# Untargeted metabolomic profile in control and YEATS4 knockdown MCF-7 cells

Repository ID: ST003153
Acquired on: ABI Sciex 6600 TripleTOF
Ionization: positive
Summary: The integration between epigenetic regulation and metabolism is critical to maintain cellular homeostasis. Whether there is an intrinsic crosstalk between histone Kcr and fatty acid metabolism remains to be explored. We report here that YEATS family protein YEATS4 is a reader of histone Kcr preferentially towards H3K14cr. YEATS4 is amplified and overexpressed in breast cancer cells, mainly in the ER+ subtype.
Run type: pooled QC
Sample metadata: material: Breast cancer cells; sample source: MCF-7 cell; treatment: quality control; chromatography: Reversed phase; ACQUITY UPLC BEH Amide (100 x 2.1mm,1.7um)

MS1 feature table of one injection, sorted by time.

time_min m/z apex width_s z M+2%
2.92 547.494 5.3e3 3 1 -
2.92 900.599 3.1e3 3 1 -
2.92 194.088 3.0e3 3 - -
2.93 263.151 3.7e3 3 - -
2.93 597.512 1.8e3 3 1 -
2.94 164.061 3.4e3 6 - -
2.94 400.296 2.3e3 3 1 -
2.94 521.477 2.1e3 3 1 -
2.95 174.081 6.9e3 3 - -
2.95 603.558 5.8e3 4 1 -
2.95 176.080 5.4e3 3 - -
2.95 601.543 3.6e3 14 1 -
2.95 204.075 2.4e3 4 - -
2.97 605.572 2.1e3 5 1 13
2.97 426.278 1.9e3 4 - -
2.98 577.542 1.2e4 3 1 7
2.98 487.124 2.9e3 3 - -
2.98 105.036 2.8e3 2 - -
2.98 245.104 2.6e3 5 - -
2.98 852.595 1.8e3 4 1 -
2.98 835.567 1.6e3 14 - -
2.98 573.511 1.6e3 3 1 -
2.99 109.061 1.0e4 2 - -
2.99 184.097 4.2e3 3 - -
2.99 223.051 3.9e3 4 - -
2.99 224.074 1.8e3 18 - -
2.99 264.080 1.7e3 3 - -
3.00 713.097 9.9e3 3 - -
3.00 499.076 9.2e3 3 1 72
3.00 711.099 8.1e3 3 1 -
3.00 660.090 7.1e3 3 - -
3.00 715.095 6.9e3 3 1 62
3.00 658.093 6.4e3 3 - -
3.00 497.080 6.2e3 2 - -
3.00 605.087 5.7e3 7 1 105
3.00 662.087 4.9e3 3 - -
3.00 547.494 3.6e3 4 1 -
3.00 446.070 3.6e3 3 1 54
3.00 609.082 3.4e3 3 - -
3.00 503.071 3.3e3 3 - -
3.00 656.095 3.1e3 3 - -
3.00 603.089 3.0e3 3 1 -
3.00 444.073 2.7e3 3 - -
3.00 664.084 2.5e3 3 - -
3.00 826.581 2.3e3 3 1 -
3.00 552.082 2.2e3 6 - -
3.00 554.080 2.0e3 3 - -
3.00 1194.141 1.9e3 2 - -
3.00 1196.137 1.6e3 2 1 65
3.01 126.026 1.3e4 3 - -
3.01 121.043 5.1e3 3 - -
3.01 190.113 4.9e3 3 - -
3.01 102.130 2.2e3 3 - -
3.01 76.930 1.8e3 13 - -
3.01 128.074 1.6e3 5 - -
3.01 176.043 1.6e3 3 - -
3.01 436.299 1.6e3 4 - -
3.02 74.932 6.1e3 16 - -
3.02 152.061 4.5e3 4 - -
3.02 188.076 2.5e3 6 - -
3.02 472.113 2.3e3 3 1 -
3.02 115.961 2.1e3 14 - -
3.02 388.321 1.7e3 4 - -
3.02 316.099 1.6e3 3 - -
3.04 452.295 1.5e4 3 1 -
3.04 247.153 6.0e3 5 1 -
3.04 266.099 5.3e3 4 1 -
3.04 760.545 3.9e3 16 1 -
3.04 298.125 3.2e3 4 1 -
3.04 112.054 3.1e3 4 - -
3.04 788.577 2.3e3 19 1 -
3.04 734.527 2.2e3 16 1 16
3.04 521.477 2.1e3 3 1 -
3.05 210.140 5.5e3 10 - -
3.05 130.069 4.3e3 7 1 -
3.05 218.100 4.1e3 15 1 -
3.05 111.058 3.5e3 36 - -
3.05 174.108 2.7e3 18 - -
3.05 166.077 2.4e3 4 - -
3.05 762.559 2.2e3 17 1 15
3.05 293.067 1.9e3 3 - -
3.05 263.106 1.6e3 34 - -
3.07 231.178 5.7e3 7 1 -
3.07 426.277 2.9e3 3 1 -
3.09 144.070 1.4e4 4 - -
3.09 150.060 7.8e3 16 - -
3.09 230.024 5.8e3 4 1 -
3.09 192.075 5.6e3 4 - -
3.09 145.080 3.6e3 17 - -
3.09 146.067 3.6e3 4 - -
3.09 271.052 2.3e3 4 - -
3.09 312.030 2.3e3 3 - -
3.09 133.036 2.1e3 3 - -
3.09 388.020 2.0e3 4 - -
3.10 148.047 8.1e3 4 - -
3.11 254.127 2.2e3 5 1 -
3.12 152.076 4.3e3 4 1 -
3.12 266.121 3.1e3 6 - -
3.12 286.212 2.4e3 7 1 -
3.14 249.136 2.2e3 4 - -
3.15 360.288 2.0e3 8 1 -
3.16 89.044 2.3e3 4 - -
3.16 358.272 1.8e3 8 1 -
3.17 208.177 2.0e3 15 - -
3.19 167.087 4.8e3 37 - -
3.20 274.211 9.8e3 5 - -
3.20 232.928 2.7e3 21 1 38
3.21 123.059 5.4e3 38 - -
3.21 228.106 1.9e3 4 - -
3.22 447.244 3.4e3 4 1 -
3.23 266.118 2.9e3 12 1 -
3.26 180.984 5.6e3 32 - -
3.27 254.112 5.5e3 3 1 -
3.27 262.991 3.0e3 32 - -
3.27 107.052 2.5e3 9 - -
3.27 235.102 2.0e3 17 - -
3.28 377.161 4.1e3 4 1 5
3.30 124.028 1.3e4 20 - -
3.32 317.123 6.7e3 4 1 -
3.32 120.084 3.4e3 4 - -
3.32 159.002 3.3e3 14 - -
3.32 333.091 2.5e3 4 1 -
3.32 277.128 1.7e3 4 - -
3.33 272.196 2.1e3 6 - -
3.35 332.255 4.2e3 7 1 -
3.36 233.136 1.6e3 5 - -
3.38 201.119 2.6e3 4 1 -
3.38 245.068 2.5e3 4 - -
3.38 99.981 2.2e3 35 - -
3.38 341.169 2.1e3 6 - -
3.38 175.077 2.0e3 3 - -
3.38 314.158 1.9e3 6 1 -
3.38 136.637 1.6e3 6 - -
3.39 367.070 1.4e4 5 1 3
3.39 575.148 1.2e4 4 1 14
3.39 537.190 1.0e4 3 1 8
3.39 302.207 6.4e3 3 1 -
3.39 119.038 5.4e3 6 - -
3.39 241.997 3.0e3 29 - -
3.39 404.158 2.6e3 6 1 -
3.39 635.163 2.4e3 4 1 -
3.39 330.239 1.9e3 5 1 -
3.39 351.093 1.9e3 6 - -
3.39 566.285 1.8e3 4 1 -
3.41 127.102 1.3e4 5 1 -
3.41 159.033 1.2e4 5 - -
3.41 328.153 5.5e3 6 1 -
3.41 395.193 4.6e3 4 1 -
3.41 357.202 3.3e3 5 - -
3.41 242.993 2.8e3 27 1 -
3.41 298.002 2.2e3 28 - -
3.42 208.177 2.3e3 37 - -
3.42 282.024 2.1e3 27 - -
3.42 80.051 1.6e3 4 - -
3.42 143.059 1.6e3 31 - -
3.43 157.022 6.3e3 34 - -
3.43 180.108 2.7e3 5 - -
3.45 397.199 1.6e3 4 - -
3.46 338.981 1.2e4 29 - -
3.46 414.970 1.1e4 24 1 -
3.46 243.143 2.4e3 4 - -
3.46 314.104 2.2e3 4 - -
3.46 496.976 2.1e3 28 1 -
3.48 398.992 4.0e3 24 - -
3.48 442.137 3.9e3 4 1 -
3.48 323.002 3.6e3 28 - -
3.48 129.105 3.2e3 6 - -
3.48 198.983 2.3e3 26 - -
3.48 372.958 2.1e3 23 - -
3.50 325.100 1.2e4 4 1 -
3.50 190.019 1.2e4 5 1 8
3.50 250.034 1.0e4 4 - -
3.50 110.038 4.3e3 5 - -
3.50 303.117 2.6e3 4 1 -
3.51 257.977 4.5e3 28 - -
3.51 141.044 2.9e3 32 - -
3.51 296.160 2.4e3 4 1 -
3.51 169.139 1.8e3 53 - -
3.51 182.085 1.6e3 4 - -
3.52 207.120 1.5e4 4 - -
3.52 83.000 4.1e3 30 - -
3.54 146.032 6.8e3 4 - -
3.54 258.179 4.3e3 4 1 -
3.55 170.123 9.7e3 4 1 -
3.55 210.118 8.1e3 4 1 -
3.55 214.961 7.7e3 26 1 -
3.55 134.031 5.0e3 4 - -
3.55 142.127 3.0e3 4 - -
3.55 188.134 2.7e3 4 - -
3.55 260.967 2.6e3 28 - -
3.55 102.971 2.5e3 32 - -
3.55 88.023 2.4e3 6 - -
3.55 172.949 1.7e3 20 - -
3.57 160.081 9.2e3 3 1 -
3.57 284.109 5.0e3 7 - -
3.57 223.115 3.4e3 4 - -
3.57 368.991 2.3e3 5 - -
3.59 266.099 7.6e3 9 1 -
3.59 524.318 6.9e3 9 1 -
3.59 237.131 3.1e3 3 - -
3.60 272.195 1.5e4 4 1 3
3.60 144.070 5.3e3 4 - -
3.60 235.102 3.5e3 15 - -
3.60 148.065 3.4e3 3 - -
3.60 217.090 3.4e3 14 - -
3.60 166.091 1.7e3 4 - -
3.61 191.054 4.4e3 3 - -
3.61 331.031 2.4e3 12 - -
3.61 288.201 2.0e3 4 - -
3.61 465.363 1.8e3 5 1 -
3.63 241.008 1.0e4 12 - -
3.63 189.013 6.8e3 15 - -
3.63 263.148 6.6e3 4 1 -
3.63 526.335 5.1e3 7 1 -
3.63 100.993 3.4e3 6 - -
3.63 496.287 2.5e3 13 - -
3.63 361.287 1.7e3 5 1 -
3.63 621.328 1.7e3 7 - -
3.64 211.046 3.7e3 3 - -
3.64 229.105 2.4e3 4 - -
3.64 414.349 1.6e3 7 - -
3.65 253.126 9.4e3 3 - -
3.65 307.055 9.2e3 6 1 -
3.65 120.084 2.1e3 9 - -
3.66 119.076 1.2e4 3 - -
3.66 279.031 7.6e3 4 - -
3.66 437.050 7.3e3 3 1 60
3.66 328.038 5.8e3 5 - -
3.66 339.302 5.7e3 6 1 -
3.66 117.060 4.8e3 4 - -
3.66 141.014 3.9e3 5 - -
3.66 456.022 3.7e3 5 1 43
3.66 350.021 3.1e3 4 - -
3.66 282.048 2.8e3 3 - -
3.66 240.000 2.5e3 7 - -
3.66 183.026 1.9e3 3 - -
3.66 419.243 1.7e3 3 1 -
3.67 298.026 1.2e4 4 1 33
3.67 238.002 1.0e4 5 - -
3.67 158.122 4.8e3 4 - -
3.67 223.116 3.7e3 3 - -
3.67 426.010 3.5e3 7 1 44
3.67 206.088 3.2e3 5 - -
3.67 239.998 2.6e3 5 - -
3.67 281.028 2.5e3 5 - -
3.67 459.026 2.5e3 10 1 41
3.67 91.057 2.3e3 3 - -
3.67 252.179 2.2e3 26 - -
3.67 330.035 2.0e3 5 - -
3.68 225.077 1.3e4 4 1 5
3.68 285.062 2.0e3 5 - -
3.69 230.129 5.2e3 8 - -
3.69 351.198 5.2e3 8 - -
3.69 565.029 2.4e3 11 1 39
3.70 245.430 5.1e3 5 - -
3.70 269.117 3.2e3 4 - -
3.70 313.285 1.7e3 8 - -
3.71 257.084 1.1e4 5 1 -
3.71 273.057 6.4e3 3 1 -
3.71 301.019 4.2e3 18 - -
3.71 344.155 2.8e3 3 - -
3.71 233.158 2.4e3 6 - -
3.71 195.068 2.1e3 9 - -
3.71 623.339 2.0e3 5 1 -
3.71 549.046 1.7e3 4 - -
3.71 209.085 1.7e3 4 - -
3.73 274.985 4.0e3 13 - -
3.73 429.015 3.4e3 11 1 -
3.73 571.309 2.5e3 5 - -
3.73 647.037 2.1e3 4 - -
3.73 413.037 1.9e3 13 1 -
3.74 150.082 1.3e4 6 1 -
3.74 229.163 4.9e3 7 - -
3.74 311.270 4.5e3 5 1 -
3.74 372.087 2.2e3 5 1 -
3.74 582.335 2.0e3 6 - -
3.74 329.017 1.6e3 30 - -
3.75 583.347 1.3e4 6 1 -
3.75 282.059 1.1e4 5 - -
3.75 509.181 9.0e3 5 1 -
3.75 601.359 8.8e3 6 1 -
3.75 302.158 5.0e3 7 - -
3.75 535.017 3.3e3 16 1 -
3.75 217.115 2.8e3 17 - -
3.75 639.307 2.7e3 6 - -
3.75 378.181 2.2e3 3 - -
3.75 341.319 2.1e3 6 - -
3.75 519.038 2.1e3 15 1 42
3.76 158.122 5.4e3 3 1 -
3.76 396.191 4.8e3 3 1 -
3.76 342.074 3.9e3 5 - -
3.76 95.027 2.1e3 3 - -
3.76 328.234 2.0e3 8 - -
3.77 581.331 4.8e3 5 - -
3.77 599.344 3.9e3 5 1 -
3.77 176.044 2.8e3 7 - -
3.77 328.237 1.7e3 9 - -
3.79 210.996 5.2e3 13 - -
3.79 505.004 2.6e3 11 - -
3.79 152.075 2.3e3 8 - -
3.81 253.128 1.9e3 4 1 -
3.81 237.062 1.6e3 3 - -
3.82 555.315 5.9e3 5 1 -
3.82 159.002 4.8e3 14 - -
3.82 573.326 3.5e3 5 1 -
3.82 399.003 2.9e3 9 - -
3.82 489.028 1.7e3 11 1 -
3.83 326.159 2.4e3 5 1 -
3.84 244.974 3.4e3 9 - -
3.84 474.994 3.1e3 11 - -
3.84 197.135 2.5e3 5 - -
3.84 553.299 2.1e3 5 1 -
3.86 271.008 4.5e3 9 1 20
3.86 444.982 4.2e3 8 - -
3.86 368.992 3.1e3 9 1 -
3.86 102.971 2.6e3 14 - -
3.86 459.015 1.7e3 5 - -
3.87 104.110 1.0e4 8 - -
3.87 214.961 4.0e3 8 1 -
3.87 414.970 3.7e3 6 - -
3.87 251.053 3.5e3 4 - -
3.87 338.981 3.4e3 6 1 -
3.87 180.984 2.8e3 8 - -
3.88 304.198 1.7e3 4 - -
3.89 392.047 4.7e3 5 - -
3.91 191.090 9.0e3 4 - -
3.91 391.111 8.1e3 5 - -
3.91 388.103 7.0e3 3 - -
3.91 291.081 4.6e3 4 - -
3.91 266.084 4.4e3 3 - -
3.91 294.075 4.1e3 5 1 -
3.91 337.181 3.0e3 4 - -
3.91 252.180 2.5e3 4 - -
3.91 220.116 2.1e3 11 - -
3.91 497.108 2.0e3 6 - -
3.92 107.052 1.5e4 4 1 -
3.92 79.056 1.5e4 4 - -
3.92 245.069 1.3e4 7 1 -
3.92 91.057 1.2e4 4 1 -
3.92 286.584 1.1e4 4 - -
3.92 353.148 1.1e4 4 1 -
3.92 102.048 1.0e4 4 - -
3.92 93.072 1.0e4 4 - -
3.92 518.232 9.4e3 3 - -
3.92 119.076 8.5e3 4 - -
3.92 387.100 7.9e3 4 - -
3.92 603.186 7.3e3 2 2 -
3.92 583.684 6.4e3 3 2 -
3.92 307.157 6.1e3 4 - -
3.92 737.246 6.0e3 3 - -
3.92 519.235 6.0e3 4 1 -
3.92 557.245 5.8e3 3 - -
3.92 776.260 5.7e3 4 1 -
3.92 115.057 5.2e3 4 - -
3.92 556.184 5.2e3 4 - -
3.92 119.722 5.1e3 4 - -
3.92 558.250 4.8e3 3 - -
3.92 591.670 4.7e3 4 - -
3.92 451.670 4.3e3 3 - -
3.92 282.039 4.2e3 5 - -
3.92 721.269 4.2e3 3 1 35
3.92 760.282 4.0e3 3 - -
3.92 462.658 4.0e3 3 - -
3.92 413.172 3.9e3 5 1 -
3.92 471.679 3.7e3 2 - -
3.92 148.081 3.3e3 4 - -
3.92 623.695 3.2e3 2 - -
3.92 165.589 2.9e3 4 - -
3.92 216.113 2.4e3 6 - -
3.92 798.245 2.4e3 3 - -
3.92 429.148 2.2e3 4 - -
3.92 940.288 2.0e3 4 - -
3.92 979.290 1.9e3 3 1 -
3.92 210.059 1.7e3 3 - -
3.92 1018.308 1.6e3 3 - -
3.93 447.151 1.5e4 3 1 -
3.93 170.066 1.2e4 3 - -
3.93 650.186 8.0e3 3 - -
3.93 130.069 7.1e3 4 - -
3.93 227.088 6.8e3 4 1 65
3.93 117.061 6.2e3 5 - -
3.93 306.090 5.6e3 5 - -
3.93 430.122 4.9e3 5 1 -
3.93 407.606 4.6e3 4 - -
3.93 509.656 4.6e3 3 - -
3.93 392.160 4.2e3 4 - -
3.93 105.073 4.0e3 4 - -
3.93 595.202 3.8e3 4 - -
3.93 143.077 3.6e3 4 - -
3.93 426.114 3.4e3 3 - -
3.93 689.199 3.1e3 3 - -
3.93 142.069 3.1e3 3 - -
3.93 837.259 2.8e3 3 - -
3.93 642.201 2.4e3 3 - -
3.93 815.268 2.3e3 3 - -
3.93 187.506 2.1e3 4 - -
3.93 361.137 2.1e3 4 - -
3.93 806.751 1.7e3 3 - -
3.93 614.705 1.7e3 3 - -
3.93 631.184 1.6e3 3 - -
